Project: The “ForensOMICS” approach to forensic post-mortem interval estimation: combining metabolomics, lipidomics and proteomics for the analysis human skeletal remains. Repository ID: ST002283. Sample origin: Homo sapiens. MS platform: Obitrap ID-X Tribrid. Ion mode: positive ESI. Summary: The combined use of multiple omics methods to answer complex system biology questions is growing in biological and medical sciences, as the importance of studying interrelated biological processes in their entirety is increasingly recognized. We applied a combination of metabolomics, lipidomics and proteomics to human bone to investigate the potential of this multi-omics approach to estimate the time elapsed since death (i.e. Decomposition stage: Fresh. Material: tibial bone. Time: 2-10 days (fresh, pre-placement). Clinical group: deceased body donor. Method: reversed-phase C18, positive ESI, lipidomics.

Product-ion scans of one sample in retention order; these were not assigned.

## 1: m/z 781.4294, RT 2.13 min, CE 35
(781.427 | 999)
(331.172 | 33)
(407.049 | 32)
(660.072 | 31)
(354.395 | 30)
(639.351 | 30)
(230.914 | 27)
(237.265 | 26)
(220.190 | 25)
(194.146 | 24)
(118.995 | 21)

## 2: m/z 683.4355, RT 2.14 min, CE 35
(683.432 | 999)
(89.059 | 109)
(677.016 | 42)
(222.141 | 39)
(359.227 | 38)
(146.836 | 37)
(645.583 | 36)
(501.198 | 36)
(145.129 | 36)
(199.169 | 33)
(262.001 | 33)
(166.055 | 33)
(142.104 | 32)
(241.755 | 32)
(191.054 | 30)

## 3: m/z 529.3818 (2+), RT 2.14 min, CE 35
(173.461 | 999)
(133.086 | 631)
(105.069 | 371)
(177.112 | 283)
(512.385 | 245)
(300.289 | 171)
(221.139 | 152)
(472.677 | 143)
(732.614 | 143)
(519.544 | 142)
(302.274 | 140)
(421.168 | 138)
(184.989 | 127)
(536.056 | 123)
(566.150 | 122)
(243.313 | 117)
(183.280 | 111)
(232.332 | 110)
(159.334 | 109)
(167.898 | 109)
(259.349 | 106)
(155.769 | 103)
(184.908 | 100)
(151.320 | 99)
(172.040 | 98)
(181.203 | 96)
(153.482 | 95)
(208.163 | 93)
(144.503 | 86)
(126.222 | 83)
(135.754 | 81)
(111.042 | 77)
(109.175 | 68)
(105.849 | 67)
(103.630 | 65)

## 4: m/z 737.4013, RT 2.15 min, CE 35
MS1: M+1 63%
(737.401 | 999)
(590.579 | 30)
(283.726 | 29)
(233.835 | 25)
(553.465 | 25)
(146.871 | 25)
(212.256 | 23)
(127.036 | 21)
(111.041 | 21)
(187.857 | 21)
(156.813 | 19)
(97.908 | 18)
(135.861 | 18)
(103.975 | 14)

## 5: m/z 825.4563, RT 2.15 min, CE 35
(825.453 | 999)
(315.943 | 87)
(717.351 | 81)
(340.028 | 77)
(167.040 | 65)
(142.012 | 62)
(149.967 | 61)
(157.915 | 57)
(94.041 | 38)
(89.059 | 37)

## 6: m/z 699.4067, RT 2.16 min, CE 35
(699.413 | 999)
(636.483 | 121)
(89.060 | 103)
(292.336 | 99)
(411.834 | 88)
(575.944 | 84)
(91.122 | 84)
(103.982 | 82)
(225.287 | 75)

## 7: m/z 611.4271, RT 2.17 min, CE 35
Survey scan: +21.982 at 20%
(317.208 | 999)

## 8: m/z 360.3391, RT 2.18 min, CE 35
(360.339 | 999)
(324.362 | 566)
(319.212 | 100)
(259.108 | 84)
(203.047 | 74)
(331.825 | 55)
(186.221 | 55)
(234.026 | 51)

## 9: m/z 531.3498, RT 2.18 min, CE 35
(531.349 | 999)
(274.307 | 193)
(92.883 | 173)
(512.560 | 170)

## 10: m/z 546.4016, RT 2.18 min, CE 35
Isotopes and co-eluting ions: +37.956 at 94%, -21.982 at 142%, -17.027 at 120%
(546.405 | 999)
(529.374 | 570)
(184.073 | 561)
(89.059 | 462)
(133.085 | 408)
(165.090 | 327)
(121.064 | 323)
(247.205 | 314)
(291.233 | 306)
(395.157 | 281)
(173.980 | 247)

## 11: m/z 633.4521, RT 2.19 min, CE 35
(339.191 | 999)
(633.455 | 795)
(197.956 | 110)
(511.873 | 107)
(330.868 | 99)
(171.004 | 97)
(620.198 | 96)
(589.352 | 93)
(200.898 | 91)
(424.711 | 88)
(128.142 | 85)
(82.967 | 82)
(192.055 | 80)

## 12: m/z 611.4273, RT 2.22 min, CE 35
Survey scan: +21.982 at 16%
(317.208 | 999)

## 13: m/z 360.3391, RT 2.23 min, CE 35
(360.339 | 999)
(324.362 | 126)
(342.182 | 99)
(259.109 | 72)
(333.080 | 62)
(93.070 | 54)

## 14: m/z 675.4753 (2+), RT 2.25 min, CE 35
(173.460 | 999)
(675.472 | 315)
(133.086 | 242)
(1140.931 | 148)
(1339.350 | 141)
(499.458 | 131)
(401.262 | 123)
(726.902 | 122)
(288.055 | 121)
(915.271 | 118)
(202.001 | 109)
(289.859 | 108)
(211.332 | 107)
(303.977 | 106)
(278.932 | 105)
(540.601 | 104)
(295.990 | 102)
(248.995 | 99)
(158.688 | 98)
(134.685 | 98)
(133.054 | 81)
(136.434 | 79)
(122.540 | 72)

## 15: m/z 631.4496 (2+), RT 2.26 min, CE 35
(173.462 | 999)
(133.086 | 147)
(1160.253 | 121)
(792.000 | 119)
(177.112 | 116)
(1249.365 | 110)
(583.048 | 106)
(1229.401 | 104)
(646.024 | 100)
(339.148 | 97)
(264.919 | 92)
(420.480 | 92)
(1148.006 | 91)
(267.028 | 89)
(261.374 | 89)
(253.144 | 83)
(215.557 | 83)
(226.668 | 81)
(212.544 | 80)
(171.012 | 72)
(116.955 | 72)
(157.244 | 70)
(122.954 | 69)
(120.172 | 64)
(124.904 | 57)

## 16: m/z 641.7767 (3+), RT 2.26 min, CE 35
(173.458 | 999)
(177.112 | 412)
(221.138 | 252)
(265.164 | 155)
(1578.831 | 117)
(667.096 | 109)
(1618.457 | 104)
(227.200 | 101)
(626.725 | 98)
(193.506 | 96)
(699.355 | 95)
(227.119 | 93)
(309.190 | 93)
(213.239 | 89)
(470.045 | 86)
(313.309 | 85)
(154.635 | 82)
(205.685 | 78)
(153.240 | 69)

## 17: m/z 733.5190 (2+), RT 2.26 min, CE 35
(133.086 | 999)
(716.521 | 488)
(177.112 | 465)
(173.457 | 299)
(221.138 | 278)
(147.358 | 181)
(548.336 | 151)
(199.125 | 132)
(173.466 | 125)
(313.310 | 120)
(175.096 | 111)
(147.368 | 99)
(147.347 | 96)
(1184.845 | 95)
(960.591 | 93)
(147.378 | 91)
(131.070 | 87)
(184.073 | 85)
(1096.785 | 84)
(1140.816 | 82)
(716.422 | 79)
(265.164 | 74)
(262.512 | 73)
(161.117 | 72)
(480.286 | 71)
(612.361 | 70)
(422.519 | 69)
(336.468 | 69)
(346.484 | 69)
(948.964 | 67)
(147.337 | 67)
(337.851 | 63)
(211.997 | 63)
(134.089 | 62)
(219.770 | 61)
(316.167 | 60)

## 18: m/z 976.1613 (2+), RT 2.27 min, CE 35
(173.462 | 999)
(976.166 | 119)
(326.377 | 92)
(1917.395 | 87)
(1908.463 | 74)
(1192.524 | 72)
(745.416 | 71)
(1817.730 | 68)
(242.202 | 67)
(857.725 | 61)
(440.314 | 61)
(307.200 | 60)
(177.112 | 57)
(207.893 | 54)
(269.695 | 53)

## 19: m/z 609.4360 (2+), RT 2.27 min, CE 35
(173.464 | 999)
(133.085 | 434)
(173.455 | 364)
(563.090 | 363)
(177.112 | 308)
(221.137 | 204)
(612.198 | 202)
(521.816 | 188)
(446.990 | 185)
(340.156 | 177)
(303.231 | 174)
(359.205 | 166)
(116.053 | 152)
(141.169 | 143)
(206.180 | 140)
(120.387 | 135)
(132.560 | 130)
(160.966 | 129)
(111.988 | 108)

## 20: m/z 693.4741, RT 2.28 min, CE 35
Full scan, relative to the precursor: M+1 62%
(693.474 | 999)
(603.065 | 60)
(275.192 | 60)
(155.200 | 58)
(102.870 | 57)

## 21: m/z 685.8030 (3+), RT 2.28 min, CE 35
(173.462 | 999)
(221.138 | 96)
(668.537 | 73)
(1516.427 | 66)
(177.112 | 62)
(366.986 | 59)
(473.763 | 59)
(367.722 | 57)
(613.956 | 57)
(380.859 | 57)
(213.422 | 55)
(191.031 | 54)
(243.322 | 54)
(534.958 | 53)
(202.772 | 52)
(232.892 | 52)
(213.437 | 50)

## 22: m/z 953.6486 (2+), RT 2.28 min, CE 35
(953.661 | 999)
(173.463 | 703)
(1054.759 | 128)
(221.137 | 123)
(712.908 | 122)
(177.111 | 121)
(446.124 | 113)
(168.247 | 113)
(644.326 | 113)
(245.211 | 109)
(344.319 | 106)
(688.831 | 105)
(164.925 | 105)
(370.697 | 105)
(198.492 | 100)

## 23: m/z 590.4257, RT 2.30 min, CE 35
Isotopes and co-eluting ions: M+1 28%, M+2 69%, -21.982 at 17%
(573.399 | 999)
(89.059 | 809)
(133.086 | 748)
(291.231 | 663)
(590.429 | 655)
(177.112 | 412)
(247.205 | 362)
(85.101 | 358)
(121.065 | 350)
(447.259 | 337)
(209.117 | 263)
(165.091 | 227)
(184.227 | 218)
(373.084 | 217)
(186.810 | 211)
(212.146 | 200)
(533.657 | 193)
(87.044 | 191)
(195.767 | 184)

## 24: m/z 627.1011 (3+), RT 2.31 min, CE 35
(173.463 | 999)
(177.112 | 399)
(221.138 | 248)
(173.453 | 188)
(199.126 | 148)
(221.640 | 139)
(309.191 | 131)
(327.201 | 127)
(313.309 | 125)
(418.140 | 113)
(357.336 | 113)
(782.673 | 110)
(415.255 | 109)
(266.464 | 108)
(1012.085 | 105)
(322.998 | 101)
(240.623 | 99)
(341.037 | 98)
(274.774 | 95)
(546.342 | 93)
(185.875 | 89)
(219.831 | 85)
(158.317 | 81)
(206.396 | 79)

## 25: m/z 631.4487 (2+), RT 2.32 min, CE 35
(173.464 | 999)
(173.455 | 316)
(133.086 | 221)
(778.439 | 112)
(835.501 | 100)
(1141.935 | 86)
(196.186 | 85)
(1014.944 | 84)
(180.356 | 82)
(267.750 | 79)
(197.560 | 77)
(146.275 | 75)
(119.034 | 61)
(129.745 | 57)

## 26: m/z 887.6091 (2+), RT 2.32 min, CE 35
(173.458 | 999)
(173.467 | 314)
(177.112 | 252)
(221.138 | 240)
(313.309 | 157)
(1041.644 | 116)
(592.161 | 104)
(1287.079 | 100)
(1727.963 | 98)
(651.749 | 93)
(522.359 | 91)
(278.987 | 90)
(589.886 | 89)
(256.714 | 88)
(277.084 | 80)
(180.324 | 77)
(267.460 | 76)
(410.010 | 76)
(152.464 | 67)
(154.762 | 66)
(147.968 | 63)

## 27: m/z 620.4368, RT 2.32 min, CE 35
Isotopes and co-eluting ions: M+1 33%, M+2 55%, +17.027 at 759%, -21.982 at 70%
(620.440 | 999)
(89.059 | 219)
(133.085 | 143)
(233.189 | 138)
(603.409 | 109)
(277.215 | 89)
(121.065 | 75)
(520.074 | 68)
(287.235 | 66)
(282.293 | 66)
(174.802 | 58)
(150.022 | 57)

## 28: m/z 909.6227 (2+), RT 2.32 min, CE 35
(173.461 | 999)
(177.112 | 150)
(1474.903 | 82)
(671.935 | 80)
(1569.470 | 80)
(1143.762 | 71)
(305.219 | 67)
(442.237 | 65)
(1051.486 | 65)
(631.287 | 63)
(229.835 | 60)
(704.893 | 60)
(158.949 | 58)
(255.877 | 58)
(248.675 | 56)
(155.365 | 52)
(193.460 | 51)

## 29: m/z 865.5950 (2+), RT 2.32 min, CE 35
(173.457 | 999)
(177.112 | 580)
(147.354 | 545)
(173.466 | 425)
(147.364 | 336)
(147.344 | 234)
(221.139 | 233)
(1317.918 | 223)
(348.280 | 211)
(1439.060 | 193)
(283.174 | 191)
(147.374 | 189)
(1485.085 | 184)
(195.569 | 159)
(202.859 | 157)
(150.701 | 156)
(204.870 | 153)
(147.519 | 152)
(167.492 | 139)
(151.476 | 133)
(154.763 | 131)

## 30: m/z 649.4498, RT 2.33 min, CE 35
(649.449 | 999)
(631.491 | 24)
(269.835 | 24)
(420.102 | 24)
(118.044 | 23)
(613.983 | 23)
(381.755 | 20)
(254.986 | 20)

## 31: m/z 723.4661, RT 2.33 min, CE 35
(723.471 | 999)
(585.246 | 86)
(164.914 | 83)
(267.994 | 76)
(96.068 | 76)
(288.990 | 73)
(194.117 | 72)

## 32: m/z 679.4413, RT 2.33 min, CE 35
(679.438 | 999)
(340.155 | 93)
(417.324 | 82)
(413.452 | 75)
(511.136 | 74)
(87.114 | 70)
(255.989 | 65)
(224.978 | 60)

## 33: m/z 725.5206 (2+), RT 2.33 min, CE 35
(133.086 | 999)
(173.457 | 892)
(147.364 | 520)
(727.469 | 320)
(177.112 | 296)
(173.467 | 292)
(147.354 | 274)
(147.374 | 230)
(242.120 | 204)
(227.200 | 196)
(1275.626 | 194)
(1059.697 | 190)
(308.641 | 186)
(560.672 | 180)
(488.480 | 176)
(221.138 | 170)
(446.625 | 167)
(362.364 | 160)
(264.558 | 151)
(179.124 | 143)
(147.383 | 126)
(133.336 | 117)

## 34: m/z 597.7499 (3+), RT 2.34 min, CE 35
(173.464 | 999)
(221.138 | 466)
(177.112 | 428)
(241.216 | 269)
(309.191 | 176)
(173.454 | 172)
(1399.409 | 157)
(371.227 | 132)
(829.518 | 132)
(271.173 | 130)
(980.947 | 125)
(899.522 | 125)
(607.849 | 123)
(437.952 | 120)
(196.851 | 118)
(232.562 | 116)
(265.164 | 115)
(291.030 | 114)
(446.837 | 112)
(258.869 | 111)
(185.070 | 109)
(440.521 | 105)
(170.113 | 103)
(226.771 | 103)
(149.977 | 81)
(160.545 | 80)

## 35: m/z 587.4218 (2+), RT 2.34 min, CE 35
(173.463 | 999)
(133.085 | 166)
(173.454 | 134)
(177.112 | 83)
(920.312 | 79)
(672.541 | 69)
(450.777 | 62)
(282.564 | 62)
(140.182 | 47)
(129.459 | 44)
(133.728 | 43)

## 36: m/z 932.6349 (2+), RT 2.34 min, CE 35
(173.463 | 999)
(932.632 | 487)
(173.454 | 260)
(1590.658 | 210)
(636.649 | 200)
(249.076 | 188)
(314.990 | 186)
(211.553 | 179)
(177.111 | 174)
(224.800 | 172)
(827.559 | 167)
(218.550 | 148)
(310.373 | 148)

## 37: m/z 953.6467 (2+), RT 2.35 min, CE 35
(173.461 | 999)
(1542.276 | 114)
(1187.797 | 101)
(380.893 | 96)
(517.237 | 96)
(1341.885 | 96)
(1244.908 | 94)
(290.017 | 92)
(921.172 | 91)
(177.112 | 89)
(335.282 | 88)
(174.631 | 72)

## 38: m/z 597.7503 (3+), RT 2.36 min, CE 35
(173.465 | 999)
(173.456 | 884)
(177.112 | 389)
(671.823 | 318)
(391.048 | 308)
(509.769 | 304)
(382.917 | 300)
(872.536 | 289)
(615.635 | 288)
(249.634 | 286)
(318.993 | 256)
(207.721 | 249)
(156.987 | 246)
(399.628 | 235)
(223.586 | 235)
(190.200 | 233)
(202.359 | 225)
(176.843 | 215)

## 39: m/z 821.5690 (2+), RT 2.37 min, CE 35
(177.112 | 999)
(173.465 | 686)
(221.138 | 531)
(173.455 | 372)
(813.557 | 329)
(313.309 | 304)
(814.062 | 229)
(175.096 | 218)
(1450.012 | 206)
(1185.830 | 194)
(161.116 | 183)
(229.652 | 175)
(265.164 | 175)
(1316.907 | 167)
(357.336 | 164)
(1096.787 | 152)
(199.627 | 147)
(178.116 | 147)
(243.151 | 144)
(1517.626 | 144)
(358.342 | 141)
(353.217 | 140)
(759.725 | 138)
(207.638 | 137)
(464.523 | 125)
(276.965 | 123)
(299.104 | 122)
(524.836 | 122)
(387.460 | 121)
(159.981 | 114)
(239.169 | 111)
(242.504 | 111)
(148.396 | 102)
(165.874 | 93)

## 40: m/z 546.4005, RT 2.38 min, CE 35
(529.373 | 999)
(184.074 | 765)
(403.232 | 746)
(133.086 | 706)
(89.059 | 695)
(324.093 | 682)
(164.880 | 656)
(436.098 | 646)
(136.086 | 640)
(364.234 | 622)
(108.898 | 609)
(200.951 | 601)
(93.096 | 551)
